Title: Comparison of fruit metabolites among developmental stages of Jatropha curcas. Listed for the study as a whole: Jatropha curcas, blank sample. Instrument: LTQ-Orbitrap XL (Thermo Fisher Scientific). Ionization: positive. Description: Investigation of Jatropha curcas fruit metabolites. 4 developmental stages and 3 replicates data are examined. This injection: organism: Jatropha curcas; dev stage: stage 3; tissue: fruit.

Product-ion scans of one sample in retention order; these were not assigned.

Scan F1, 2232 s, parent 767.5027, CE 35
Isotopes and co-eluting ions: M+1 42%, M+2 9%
654.267, 62; 722.345, 40; 731.378, 50; 739.245, 81; 749.313, 1000; 750.372, 385; 751.379, 66

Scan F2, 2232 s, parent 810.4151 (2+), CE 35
308.206, 44; 665.844, 150; 666.562, 120; 679.839, 474; 680.483, 466; 722.376, 105; 723.073, 171; 727.610, 53; 736.376, 1000; 737.062, 833; 737.980, 74; 788.077, 268; 789.173, 60; 793.116, 78; 794.001, 61; 801.683, 214; 994.451, 67; 1065.438, 115; 1066.475, 76; 1164.438, 271; 1165.472, 173; 1166.559, 66; 1221.430, 115; 1222.542, 94

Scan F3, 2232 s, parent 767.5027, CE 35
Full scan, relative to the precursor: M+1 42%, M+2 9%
656.335, 43; 733.429, 48; 741.305, 53; 751.247, 1000

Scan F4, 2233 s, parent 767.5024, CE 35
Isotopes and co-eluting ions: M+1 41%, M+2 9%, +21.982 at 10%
654.319, 67; 722.201, 48; 731.364, 53; 739.280, 74; 749.359, 1000; 750.346, 305

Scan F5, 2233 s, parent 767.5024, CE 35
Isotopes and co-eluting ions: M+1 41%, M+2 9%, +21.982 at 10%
654.314, 71; 731.434, 41; 739.343, 71; 749.349, 1000; 750.363, 366; 751.339, 71

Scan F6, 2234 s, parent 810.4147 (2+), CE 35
665.945, 153; 666.683, 56; 680.069, 654; 681.037, 141; 722.452, 116; 723.111, 99; 727.738, 64; 736.362, 1000; 737.119, 804; 788.133, 210; 789.145, 60; 793.258, 78; 794.049, 47; 801.741, 185; 994.330, 45; 995.329, 42; 1065.441, 102; 1066.462, 69; 1164.465, 304; 1165.492, 163; 1166.453, 83; 1221.483, 90; 1222.543, 73

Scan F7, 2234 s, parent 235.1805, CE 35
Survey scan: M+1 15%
86.078, 1000; 87.044, 597; 166.106, 102

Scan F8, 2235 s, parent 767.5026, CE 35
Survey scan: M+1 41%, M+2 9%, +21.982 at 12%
654.303, 63; 722.294, 51; 731.460, 64; 739.289, 74; 749.325, 1000; 750.352, 312

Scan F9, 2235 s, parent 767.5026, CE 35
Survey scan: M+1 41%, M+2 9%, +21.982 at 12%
654.310, 64; 722.325, 42; 731.399, 44; 739.332, 77; 749.316, 1000; 750.337, 350; 751.427, 72

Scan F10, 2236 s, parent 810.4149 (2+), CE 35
308.287, 42; 456.216, 43; 665.815, 120; 666.549, 144; 679.869, 455; 680.559, 476; 681.647, 42; 722.354, 115; 723.125, 125; 727.980, 81; 736.378, 1000; 737.096, 927; 788.050, 256; 789.138, 66; 793.394, 127; 801.518, 88; 802.164, 142; 994.367, 69; 995.391, 41; 1065.448, 129; 1066.443, 84; 1164.416, 305; 1165.475, 207; 1166.509, 72; 1221.535, 132; 1222.557, 85

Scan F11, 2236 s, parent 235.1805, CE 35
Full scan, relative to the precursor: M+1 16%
86.021, 1000; 87.057, 580; 166.050, 94

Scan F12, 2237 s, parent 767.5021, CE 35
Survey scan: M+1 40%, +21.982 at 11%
636.273, 44; 654.280, 80; 722.201, 50; 731.356, 53; 739.246, 84; 748.731, 58; 749.353, 1000; 750.337, 356

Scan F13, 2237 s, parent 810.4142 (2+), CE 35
308.190, 50; 665.745, 168; 666.529, 152; 679.819, 407; 680.532, 566; 681.532, 48; 722.616, 199; 723.615, 46; 727.634, 53; 728.605, 44; 736.308, 967; 737.029, 1000; 737.916, 95; 788.270, 299; 793.159, 111; 794.082, 59; 801.868, 225; 994.440, 69; 1065.396, 131; 1066.417, 87; 1164.450, 339; 1165.516, 201; 1166.584, 68; 1221.482, 146; 1222.508, 82

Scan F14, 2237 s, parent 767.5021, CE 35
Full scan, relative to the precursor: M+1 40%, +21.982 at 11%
654.405, 64; 731.446, 50; 739.334, 73; 748.795, 76; 749.398, 1000; 750.335, 399; 751.407, 64

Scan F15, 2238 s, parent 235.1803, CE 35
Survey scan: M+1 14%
86.061, 1000; 87.076, 595; 166.162, 105

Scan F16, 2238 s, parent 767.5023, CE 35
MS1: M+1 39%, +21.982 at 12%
654.284, 66; 731.361, 58; 739.233, 64; 749.350, 1000; 750.324, 315

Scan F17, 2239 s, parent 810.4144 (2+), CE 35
666.077, 123; 679.869, 309; 680.529, 227; 722.627, 118; 736.545, 1000; 737.498, 192; 788.041, 144; 793.168, 81; 801.773, 138; 1065.523, 83; 1066.476, 51; 1164.510, 190; 1165.502, 120; 1221.509, 83; 1222.578, 53

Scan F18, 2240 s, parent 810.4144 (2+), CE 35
666.211, 151; 680.110, 533; 681.010, 108; 722.667, 121; 736.646, 1000; 737.493, 155; 788.190, 135; 788.923, 41; 793.182, 42; 801.879, 384; 802.553, 215; 1065.409, 71; 1066.453, 57; 1164.472, 193; 1165.469, 141; 1166.458, 40; 1221.473, 85; 1222.537, 68

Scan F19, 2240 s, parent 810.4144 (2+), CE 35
665.836, 68; 666.595, 69; 679.798, 270; 680.523, 255; 722.678, 144; 728.290, 40; 736.550, 1000; 737.536, 191; 788.097, 147; 793.044, 59; 801.803, 144; 994.458, 42; 1065.440, 70; 1066.595, 41; 1164.438, 162; 1165.454, 94; 1166.450, 40; 1221.546, 74; 1222.554, 51

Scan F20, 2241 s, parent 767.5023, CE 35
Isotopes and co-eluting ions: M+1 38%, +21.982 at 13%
654.305, 64; 722.288, 46; 731.424, 53; 739.335, 68; 749.357, 1000; 750.348, 289

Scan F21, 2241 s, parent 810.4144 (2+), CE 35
665.774, 58; 666.509, 98; 679.880, 267; 680.490, 375; 722.685, 146; 736.626, 1000; 737.433, 208; 787.762, 58; 788.515, 139; 801.809, 358; 802.518, 235; 994.409, 45; 1065.461, 78; 1066.416, 63; 1164.429, 198; 1165.499, 156; 1166.553, 46; 1221.446, 79; 1222.579, 65

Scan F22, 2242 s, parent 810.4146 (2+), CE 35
666.025, 130; 679.884, 329; 680.561, 287; 722.619, 156; 736.548, 1000; 737.496, 229; 787.902, 96; 788.544, 90; 793.105, 70; 801.480, 59; 802.113, 89; 994.423, 51; 1065.395, 87; 1066.408, 45; 1164.477, 190; 1165.542, 134; 1221.479, 89; 1222.501, 59

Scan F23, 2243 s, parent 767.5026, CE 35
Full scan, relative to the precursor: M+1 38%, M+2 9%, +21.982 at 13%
654.310, 63; 722.257, 50; 731.381, 56; 739.243, 82; 749.383, 1000; 750.353, 328

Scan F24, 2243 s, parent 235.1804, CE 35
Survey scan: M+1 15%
86.074, 1000; 87.058, 61

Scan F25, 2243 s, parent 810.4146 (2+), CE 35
666.162, 144; 667.037, 45; 680.162, 537; 681.015, 195; 722.823, 156; 723.650, 44; 736.410, 349; 737.117, 1000; 788.214, 156; 788.955, 73; 793.680, 55; 801.854, 165; 802.477, 463; 1065.480, 63; 1066.428, 86; 1164.413, 126; 1165.422, 220; 1166.477, 71; 1221.465, 62; 1222.558, 87; 1223.592, 42

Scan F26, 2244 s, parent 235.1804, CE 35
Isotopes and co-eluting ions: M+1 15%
86.051, 1000; 87.112, 60

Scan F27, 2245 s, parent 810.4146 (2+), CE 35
665.842, 67; 666.573, 57; 680.102, 491; 681.011, 64; 722.475, 76; 723.350, 72; 736.605, 1000; 737.569, 238; 788.069, 148; 789.052, 51; 793.180, 56; 801.819, 231; 802.534, 61; 994.278, 49; 1065.419, 73; 1164.470, 200; 1165.523, 90; 1221.487, 65; 1222.478, 40

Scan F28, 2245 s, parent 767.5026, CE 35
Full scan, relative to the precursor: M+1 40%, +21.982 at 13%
654.285, 54; 731.373, 49; 739.388, 62; 749.305, 1000

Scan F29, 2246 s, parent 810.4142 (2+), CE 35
666.125, 124; 679.829, 274; 680.542, 303; 722.592, 110; 736.557, 1000; 737.570, 151; 788.074, 152; 789.059, 46; 801.930, 95; 1065.432, 75; 1066.545, 46; 1164.501, 191; 1165.541, 109; 1221.429, 73; 1222.574, 54

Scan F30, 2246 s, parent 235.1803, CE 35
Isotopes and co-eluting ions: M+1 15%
86.042, 1000; 87.050, 63

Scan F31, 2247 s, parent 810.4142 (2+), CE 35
665.836, 82; 666.579, 82; 679.800, 227; 680.522, 288; 681.519, 45; 722.562, 105; 727.927, 44; 736.582, 1000; 737.648, 211; 788.071, 159; 789.067, 41; 793.606, 56; 801.918, 308; 994.394, 41; 1065.399, 78; 1066.437, 46; 1164.438, 173; 1165.498, 119; 1221.532, 71; 1222.489, 47

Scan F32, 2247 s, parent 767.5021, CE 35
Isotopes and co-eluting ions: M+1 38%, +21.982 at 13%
654.291, 65; 731.528, 48; 739.294, 58; 749.328, 1000

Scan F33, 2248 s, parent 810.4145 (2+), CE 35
456.175, 64; 666.030, 270; 667.024, 51; 680.052, 895; 681.095, 162; 722.570, 219; 723.612, 56; 727.674, 60; 728.550, 53; 736.306, 1000; 736.911, 835; 737.594, 296; 788.101, 246; 789.042, 70; 792.811, 43; 793.651, 114; 801.797, 231; 802.498, 47; 994.385, 70; 1065.380, 146; 1066.449, 75; 1164.398, 309; 1165.467, 195; 1166.585, 50; 1221.431, 140; 1222.495, 82

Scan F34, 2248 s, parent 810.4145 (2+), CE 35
665.886, 69; 666.696, 51; 679.858, 295; 680.553, 264; 722.638, 126; 736.622, 1000; 737.573, 176; 787.857, 80; 788.463, 61; 793.695, 54; 801.780, 271; 802.441, 42; 994.360, 44; 1065.487, 97; 1066.451, 45; 1164.425, 161; 1165.404, 111; 1166.477, 40; 1221.529, 80; 1222.605, 52

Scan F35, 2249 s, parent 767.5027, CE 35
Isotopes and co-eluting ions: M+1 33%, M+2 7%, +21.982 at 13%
654.268, 67; 731.369, 54; 739.191, 64; 749.279, 1000

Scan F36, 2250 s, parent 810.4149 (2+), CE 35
308.237, 54; 456.254, 40; 665.867, 97; 666.544, 112; 679.888, 476; 680.527, 391; 681.472, 47; 722.367, 103; 723.005, 139; 728.111, 90; 736.404, 1000; 737.040, 849; 737.988, 56; 788.083, 241; 789.046, 71; 793.585, 99; 801.855, 238; 994.553, 82; 1065.401, 133; 1066.441, 61; 1164.436, 277; 1165.513, 191; 1166.481, 54; 1221.467, 128; 1222.413, 76

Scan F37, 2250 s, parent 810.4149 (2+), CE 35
666.087, 126; 680.082, 461; 681.031, 119; 722.575, 126; 736.569, 1000; 737.533, 251; 788.143, 169; 789.202, 49; 793.081, 59; 801.389, 49; 802.036, 277; 994.334, 43; 1065.434, 95; 1066.453, 46; 1164.490, 154; 1165.478, 117; 1166.455, 51; 1221.420, 75; 1222.545, 55

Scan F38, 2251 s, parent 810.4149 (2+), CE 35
308.182, 44; 665.764, 129; 666.543, 128; 680.038, 885; 681.030, 156; 722.333, 103; 723.043, 141; 727.531, 64; 736.371, 1000; 737.048, 879; 737.906, 114; 788.023, 319; 788.962, 69; 793.264, 112; 801.286, 62; 801.915, 156; 994.466, 98; 995.479, 42; 1065.390, 132; 1066.383, 93; 1164.364, 319; 1165.518, 223; 1166.602, 74; 1221.444, 111; 1222.438, 94

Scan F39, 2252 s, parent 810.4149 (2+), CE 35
666.020, 167; 679.782, 430; 680.525, 454; 681.563, 53; 722.614, 150; 723.466, 48; 728.087, 44; 736.310, 770; 737.074, 1000; 788.059, 243; 789.004, 61; 793.105, 59; 794.078, 71; 801.413, 78; 802.021, 403; 994.367, 49; 1065.367, 115; 1066.478, 80; 1164.505, 284; 1165.527, 151; 1166.491, 68; 1221.457, 116; 1222.486, 81

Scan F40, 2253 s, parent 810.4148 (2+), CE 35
666.038, 140; 679.740, 281; 680.529, 302; 681.449, 53; 722.621, 135; 723.571, 44; 736.562, 1000; 737.509, 195; 788.160, 212; 793.241, 68; 794.059, 44; 801.877, 126; 994.388, 40; 1065.386, 93; 1066.360, 48; 1164.462, 203; 1165.499, 117; 1221.449, 68; 1222.473, 51
